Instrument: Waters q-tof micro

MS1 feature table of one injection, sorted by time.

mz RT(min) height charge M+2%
788.627 5.80 3.6e3 - -
875.694 5.80 2.1e3 - -
849.668 5.80 2.1e3 - -
946.725 5.80 4.1e3 - -
881.607 5.80 3.4e3 - -
891.660 5.80 3.4e3 - -
824.618 5.80 3.1e3 - -
786.619 5.80 2.9e3 - -
577.513 5.80 1.9e3 - -
968.684 5.80 1.5e3 1 -
629.552 5.80 1.9e3 - -
630.571 5.80 1.4e3 - -
848.636 5.80 1.4e3 - -
660.508 5.81 5.4e3 - -
852.661 5.81 3.7e3 - -
665.586 5.81 2.3e3 - -
149.035 5.81 1.7e3 - -
958.652 5.81 1.4e3 1 -
698.257 5.81 5.6e3 1 44
685.516 5.81 4.6e3 - -
734.565 5.81 1.4e3 - -
782.605 5.82 9.4e3 1 -
669.542 5.82 4.5e3 - -
809.636 5.82 2.8e3 - -
613.561 5.82 1.5e3 - -
876.661 5.82 4.0e3 - -
877.650 5.83 2.6e3 - -
686.522 5.83 2.5e3 - -
811.669 5.83 1.6e3 - -
660.559 5.83 2.8e3 - -
840.691 5.83 1.5e3 - -
678.650 5.83 1.2e4 1 12
838.660 5.83 8.7e3 1 -
870.686 5.83 6.6e3 1 9
852.679 5.83 5.3e3 1 18
846.671 5.83 2.1e3 1 -
876.633 5.83 1.7e3 - -
664.635 5.84 2.6e3 1 -
902.697 5.84 2.3e3 - -
758.605 5.84 2.0e3 - -
806.607 5.84 1.7e3 1 -
638.576 5.84 2.6e3 - -
812.603 5.84 1.5e3 - -
631.623 5.84 1.4e3 - -
722.506 5.85 1.4e3 - -
758.591 5.85 1.6e3 - -
872.613 5.85 2.2e3 1 -
688.583 5.85 1.7e3 1 -
808.654 5.86 3.4e3 - -
763.638 5.86 3.3e3 1 -
690.648 5.86 7.9e3 1 15
709.513 5.86 2.4e3 - -
659.584 5.87 2.3e3 - -
389.305 5.87 1.9e3 - -
918.684 5.89 1.6e3 - -
652.634 5.89 8.6e3 1 11
632.538 5.89 8.3e3 1 22
594.583 5.89 9.9e3 1 13
822.601 5.89 4.4e3 - -
808.622 5.89 3.0e3 - -
898.664 5.89 2.2e3 1 -
823.626 5.89 1.5e3 - -
638.615 5.90 1.9e3 - -
666.601 5.90 1.7e3 - -
824.618 5.90 1.1e4 1 -
794.604 5.90 1.9e3 - -
812.611 5.90 1.6e3 - -
892.684 5.90 1.7e3 1 -
815.670 5.90 1.5e3 - -
622.601 5.90 1.5e3 - -
664.589 5.91 1.0e4 1 -
804.590 5.91 4.1e3 1 -
659.555 5.91 2.6e3 - -
791.559 5.91 2.1e3 1 -
996.736 5.91 1.7e3 1 -
785.641 5.91 1.7e3 - -
648.627 5.91 1.2e4 1 12
846.675 5.91 1.1e4 1 -
669.541 5.91 8.5e3 1 11
679.654 5.91 4.4e3 1 -
796.589 5.91 3.6e3 - -
647.562 5.91 3.2e3 1 -
744.588 5.91 2.5e3 1 -
790.627 5.91 1.8e3 - -
826.638 5.91 7.5e3 1 -
631.619 5.91 3.6e3 1 -
776.608 5.91 2.8e3 - -
692.618 5.91 2.4e3 1 -
607.561 5.91 2.0e3 1 -
868.738 5.92 6.8e3 1 -
685.516 5.92 5.6e3 - -
854.700 5.92 3.6e3 - -
870.687 5.92 3.2e3 - -
896.707 5.92 2.0e3 1 -
855.715 5.92 1.6e3 - -
874.661 5.92 2.1e3 - -
647.554 5.92 2.0e3 1 -
690.602 5.92 1.8e3 - -
836.687 5.92 1.8e3 - -
852.684 5.92 1.2e4 1 -
